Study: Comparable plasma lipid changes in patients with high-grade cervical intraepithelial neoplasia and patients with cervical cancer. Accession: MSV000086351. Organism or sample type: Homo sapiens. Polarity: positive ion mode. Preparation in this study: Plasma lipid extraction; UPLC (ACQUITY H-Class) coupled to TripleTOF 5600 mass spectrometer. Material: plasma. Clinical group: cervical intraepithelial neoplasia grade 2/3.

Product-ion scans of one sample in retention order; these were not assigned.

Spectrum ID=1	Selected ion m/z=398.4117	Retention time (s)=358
# mass/charge Relative
59.0633 48
60.0643 14
338.3351 34
338.3403 24
338.3481 38
339.3365 52
339.3442 100
339.3547 38
339.3625 19
398.4074 72
398.4158 34
//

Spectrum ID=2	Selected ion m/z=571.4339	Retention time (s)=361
# mass/charge Relative
59.0611 5
562.9166 15
562.9300 15
571.4263 75
571.4364 100
//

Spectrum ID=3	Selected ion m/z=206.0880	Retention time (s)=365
# mass/charge Relative
55.0584 5
57.0726 5
122.0304 10
146.9193 20
149.0178 30
149.0230 40
149.0282 40
150.0250 100
188.0774 5
189.0669 5
206.0848 10
206.0909 15
//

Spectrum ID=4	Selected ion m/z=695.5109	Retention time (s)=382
# mass/charge Relative
59.0610 5
695.5050 99
695.5199 100
//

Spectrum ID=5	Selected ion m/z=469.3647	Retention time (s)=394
# mass/charge Relative
214.1521 5
227.1738 5
411.2177 5
423.8889 5
425.8752 5
428.6526 5
443.0912 5
451.3557 5
452.0914 5
452.2837 5
452.3679 5
469.3650 100
//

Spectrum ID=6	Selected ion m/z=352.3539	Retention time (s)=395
# mass/charge Relative
59.0655 5
74.0957 14
74.1005 19
352.3539 100
//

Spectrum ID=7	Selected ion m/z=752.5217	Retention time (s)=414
# mass/charge Relative
752.4472 4
752.4860 22
752.4976 53
752.5054 72
752.5209 92
752.5325 100
752.5402 66
752.5596 16
752.5751 9
752.5867 2
752.6488 2
752.6992 2
752.7534 2
752.9357 2
752.9938 2
//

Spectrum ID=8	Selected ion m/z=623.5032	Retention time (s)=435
# mass/charge Relative
623.3310 6
623.4086 6
623.4368 11
623.4544 20
623.4615 29
623.4686 35
623.4862 100
623.4968 86
623.5074 80
623.5320 20
623.5497 9
623.6450 3
623.8320 3
623.9484 6
//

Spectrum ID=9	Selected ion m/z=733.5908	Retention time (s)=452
# mass/charge Relative
675.5160 57
675.5234 50
675.5307 71
675.5380 93
733.5806 64
733.5959 100
//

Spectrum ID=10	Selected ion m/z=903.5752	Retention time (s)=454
# mass/charge Relative
625.5070 23
626.5074 23
626.5215 34
626.5286 46
626.5392 28
886.5237 34
886.5447 57
886.5615 69
886.5910 28
903.5667 72
903.5752 100
903.5880 79
//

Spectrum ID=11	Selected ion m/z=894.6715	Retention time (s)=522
# mass/charge Relative
806.5472 17
807.5306 17
807.5466 100
807.5667 59
807.5908 75
807.5988 29
894.6595 45
894.6765 58
894.6849 33
//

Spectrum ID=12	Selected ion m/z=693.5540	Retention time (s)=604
# mass/charge Relative
59.0690 9
126.0830 5
184.0616 5
185.0751 5
360.1839 5
414.2750 5
535.8962 5
569.8379 5
577.4994 5
589.7839 5
618.1610 5
649.9935 5
671.7605 5
687.4585 5
693.5473 100
693.5547 81
//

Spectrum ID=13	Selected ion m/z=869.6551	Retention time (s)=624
# mass/charge Relative
768.5734 13
811.5715 36
811.5795 40
811.5956 63
811.6037 71
811.6118 58
811.6278 36
811.6439 27
869.6585 100
869.6669 76
//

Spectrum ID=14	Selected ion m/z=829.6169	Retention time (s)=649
# mass/charge Relative
762.5958 7
771.6001 14
771.6079 12
771.6197 16
820.6449 7
829.6101 87
829.6183 100
//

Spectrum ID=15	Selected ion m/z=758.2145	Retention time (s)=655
# mass/charge Relative
184.0727 100
732.6031 76
734.5700 76
//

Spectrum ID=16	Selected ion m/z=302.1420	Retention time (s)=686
# mass/charge Relative
60.0468 5
88.1228 5
128.0896 5
133.0864 5
202.0725 5
207.1044 5
215.1393 5
215.1579 5
216.9897 5
219.0739 5
221.1008 5
229.1862 5
235.2144 5
239.2053 5
241.9798 5
285.2039 5
285.2278 11
285.2469 17
302.1388 72
302.1462 100
//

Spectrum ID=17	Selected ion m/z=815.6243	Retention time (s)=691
# mass/charge Relative
178.1273 5
184.0651 5
757.6102 10
815.6179 73
815.6260 100
//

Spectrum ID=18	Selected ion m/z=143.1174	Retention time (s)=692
# mass/charge Relative
59.0590 15
82.9965 23
83.0029 23
84.0812 31
101.0044 31
101.1052 31
102.0908 23
143.1135 92
143.1186 100
//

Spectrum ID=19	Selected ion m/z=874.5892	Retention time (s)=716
# mass/charge Relative
814.4949 20
816.6213 30
874.5806 72
874.5890 98
874.6015 100
//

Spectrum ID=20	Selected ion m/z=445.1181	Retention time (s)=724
# mass/charge Relative
59.0622 61
59.0666 39
428.3855 39
429.0964 39
445.1149 61
445.1238 100
//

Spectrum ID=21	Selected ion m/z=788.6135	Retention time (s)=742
# mass/charge Relative
125.0059 4
185.0801 4
648.8722 4
700.8765 4
705.7664 4
707.2385 4
707.5053 4
716.6860 4
726.3713 4
726.8169 4
728.3642 4
728.5167 4
735.3436 4
788.6034 100
788.6153 70
//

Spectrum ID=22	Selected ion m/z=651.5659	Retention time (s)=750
# mass/charge Relative
59.0610 16
59.0686 10
522.9407 5
529.8843 5
546.0629 5
547.8307 5
563.8964 5
563.9366 5
587.8015 5
651.5570 95
651.5678 100
651.5750 47
//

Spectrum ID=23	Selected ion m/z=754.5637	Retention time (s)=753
# mass/charge Relative
361.2732 4
392.2986 4
393.3039 6
394.2993 6
613.5362 8
752.2302 4
754.5571 100
754.5687 94
//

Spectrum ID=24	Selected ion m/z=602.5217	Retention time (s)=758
# mass/charge Relative
88.1096 4
88.1162 4
602.5156 100
602.5295 69
//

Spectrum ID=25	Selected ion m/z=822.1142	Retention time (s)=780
# mass/charge Relative
764.5880 53
764.6075 61
810.5706 39
810.5866 47
810.5987 80
810.6068 47
822.1200 100
//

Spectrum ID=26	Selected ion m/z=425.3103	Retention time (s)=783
# mass/charge Relative
71.0914 5
85.1002 5
86.9255 5
177.1090 5
222.0225 5
239.1534 5
262.9895 5
299.1654 5
338.1964 5
340.0255 5
362.1738 5
367.2329 5
381.0003 5
404.8197 5
408.1697 5
408.1925 5
416.2994 10
425.3044 74
425.3102 100
425.3160 63
//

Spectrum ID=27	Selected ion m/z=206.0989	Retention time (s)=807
# mass/charge Relative
57.0756 5
146.9139 17
146.9174 28
149.0176 33
149.0245 45
149.0296 28
150.0213 45
150.0248 100
150.0283 83
//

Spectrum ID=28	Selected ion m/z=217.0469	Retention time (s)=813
# mass/charge Relative
98.9740 20
98.9782 33
111.1170 27
129.1293 20
158.0042 33
158.0149 100
158.0184 33
175.9914 20
217.0458 27
217.0499 54
//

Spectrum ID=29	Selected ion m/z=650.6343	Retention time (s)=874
# mass/charge Relative
630.6574 5
632.5997 40
632.6068 46
632.6140 59
632.6246 61
632.6317 51
632.6388 56
632.6566 10
650.6332 100
650.6404 79
//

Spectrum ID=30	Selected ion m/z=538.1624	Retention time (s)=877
# mass/charge Relative
223.0607 10
281.0504 6
505.0924 10
521.1359 10
536.4940 7
538.1544 83
538.1609 100
//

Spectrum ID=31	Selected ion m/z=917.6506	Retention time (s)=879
# mass/charge Relative
917.4858 5
917.5585 7
917.5842 10
917.6013 37
917.6270 40
917.6442 100
917.6655 60
917.6827 42
917.6912 38
917.7040 38
917.7212 25
917.7383 8
917.7597 11
917.8068 7
918.1235 5
//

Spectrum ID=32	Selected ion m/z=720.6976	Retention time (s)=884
# mass/charge Relative
59.0663 5
720.6940 71
720.7015 100
//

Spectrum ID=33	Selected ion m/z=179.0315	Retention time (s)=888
# mass/charge Relative
62.9294 5
120.9778 24
120.9871 9
137.9980 19
138.0014 24
161.9969 14
179.0317 100
179.0355 76
//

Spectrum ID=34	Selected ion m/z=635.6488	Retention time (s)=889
# mass/charge Relative
633.6245 10
635.6498 100
635.6569 60
//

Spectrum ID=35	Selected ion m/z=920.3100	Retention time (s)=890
# mass/charge Relative
920.2761 45
920.2847 46
920.2933 59
920.3061 82
920.3190 100
920.3276 46
920.5719 9
920.6448 9
920.6533 13
920.6747 40
920.6876 31
920.7048 36
920.7134 27
920.7262 27
920.7348 44
920.7476 22
//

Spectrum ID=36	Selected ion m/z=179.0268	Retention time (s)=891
# mass/charge Relative
120.9696 15
120.9743 23
120.9789 31
120.9836 38
137.9976 62
138.0026 53
161.9983 23
179.0275 100
//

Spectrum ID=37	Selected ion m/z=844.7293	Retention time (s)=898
# mass/charge Relative
184.0799 8
784.6324 8
844.7222 100
844.7386 55
//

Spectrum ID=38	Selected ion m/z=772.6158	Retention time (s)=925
# mass/charge Relative
772.5088 8
772.5559 12
772.5795 33
772.5912 54
772.6030 100
772.6187 96
772.6305 46
772.6501 37
772.6658 33
772.6973 12
772.7130 12
772.7248 12
772.7444 8
773.0587 4
//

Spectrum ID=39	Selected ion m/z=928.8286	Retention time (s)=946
# mass/charge Relative
629.5369 5
928.8215 87
928.8301 86
928.8387 100
//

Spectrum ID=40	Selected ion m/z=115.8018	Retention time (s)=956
# mass/charge Relative
72.0809 6
74.0981 100
//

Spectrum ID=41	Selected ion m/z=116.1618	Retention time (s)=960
# mass/charge Relative
72.0832 6
74.0979 100
//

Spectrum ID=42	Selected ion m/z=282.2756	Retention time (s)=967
# mass/charge Relative
150.0286 8
151.0288 8
152.0341 12
199.1528 8
207.0923 8
208.0837 8
223.1033 12
247.2368 8
265.2507 12
282.2791 100
//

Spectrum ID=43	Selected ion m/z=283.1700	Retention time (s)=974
# mass/charge Relative
59.0623 13
84.0851 13
89.0590 13
133.0848 19
177.1067 13
179.0222 19
179.0392 13
225.0044 13
283.1722 100
//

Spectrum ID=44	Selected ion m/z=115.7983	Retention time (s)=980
# mass/charge Relative
72.0845 6
74.0980 100
//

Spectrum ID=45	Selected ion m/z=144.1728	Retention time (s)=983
# mass/charge Relative
59.0620 25
60.0455 25
102.0890 25
102.0932 41
102.1018 16
144.1714 83
144.1748 100
//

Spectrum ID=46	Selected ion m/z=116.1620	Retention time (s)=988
# mass/charge Relative
72.0833 6
74.0993 100
//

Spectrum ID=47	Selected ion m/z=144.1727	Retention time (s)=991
# mass/charge Relative
59.0665 10
60.0457 16
102.0849 10
102.0892 37
144.1718 100
//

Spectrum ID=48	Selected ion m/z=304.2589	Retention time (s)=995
# mass/charge Relative
111.1170 47
113.0586 77
199.1665 85
199.1725 100
287.2236 62
287.2284 55
304.2569 85
//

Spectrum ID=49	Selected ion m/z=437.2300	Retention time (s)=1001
# mass/charge Relative
88.1109 10
273.1837 10
377.1953 16
379.1956 10
379.2177 10
437.2250 42
437.2339 100
//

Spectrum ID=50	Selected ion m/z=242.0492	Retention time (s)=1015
# mass/charge Relative
139.9984 23
140.9949 47
164.9957 30
181.9757 47
182.0177 55
182.0215 100
182.0272 70
182.0329 39
183.9940 39
//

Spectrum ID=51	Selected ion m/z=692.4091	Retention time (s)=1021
# mass/charge Relative
301.1347 20
301.1420 25
413.2592 45
414.2535 15
414.2621 40
414.2679 25
692.3998 50
692.4109 100
//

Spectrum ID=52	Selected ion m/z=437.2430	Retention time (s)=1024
# mass/charge Relative
181.0182 28
377.1155 28
377.2088 18
379.2009 18
392.8975 18
437.2396 100
//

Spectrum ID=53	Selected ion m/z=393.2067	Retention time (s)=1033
# mass/charge Relative
59.0609 7
149.0194 11
150.0249 14
151.0268 7
168.0366 7
393.2082 100
//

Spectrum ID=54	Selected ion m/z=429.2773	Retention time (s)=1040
# mass/charge Relative
59.0600 37
59.0665 18
59.0720 18
371.1497 18
429.2728 54
429.2786 100
//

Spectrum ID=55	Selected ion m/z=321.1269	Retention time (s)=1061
# mass/charge Relative
262.9935 7
263.0118 7
321.1224 54
321.1300 100
//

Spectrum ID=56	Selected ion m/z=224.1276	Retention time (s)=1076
# mass/charge Relative
59.0621 3
77.0419 6
165.0537 10
182.0538 6
207.1571 10
224.1277 100
//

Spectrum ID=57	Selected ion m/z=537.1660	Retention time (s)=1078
# mass/charge Relative
281.0526 13
282.0507 10
298.0851 5
504.0923 10
504.1144 10
520.1232 8
520.1393 13
520.1683 10
537.1613 69
537.1678 100
//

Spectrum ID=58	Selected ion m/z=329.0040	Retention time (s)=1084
# mass/charge Relative
98.9822 18
174.9879 22
174.9935 26
176.9841 15
176.9916 33
250.9938 18
252.9877 18
252.9944 18
253.0012 15
329.0033 100
329.0085 89
//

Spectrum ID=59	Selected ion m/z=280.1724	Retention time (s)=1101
# mass/charge Relative
149.0163 33
149.0214 100
150.0200 25
150.0269 91
205.0802 25
206.0870 58
206.0951 33
//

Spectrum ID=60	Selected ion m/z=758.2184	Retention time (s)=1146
# mass/charge Relative
695.8427 12
696.3496 12
714.7537 12
740.7011 6
741.2935 6
743.6110 6
752.4564 6
755.7582 6
755.8941 6
756.0922 6
758.2072 94
758.2150 100
//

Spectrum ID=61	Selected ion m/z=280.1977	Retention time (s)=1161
# mass/charge Relative
149.0214 100
149.0283 67
150.0200 23
150.0251 90
150.0303 57
205.0842 23
206.0849 74
206.0910 77
//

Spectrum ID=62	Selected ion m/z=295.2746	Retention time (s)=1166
# mass/charge Relative
165.1609 26
171.1352 37
212.1467 26
245.2234 52
263.2385 100
277.1370 26
//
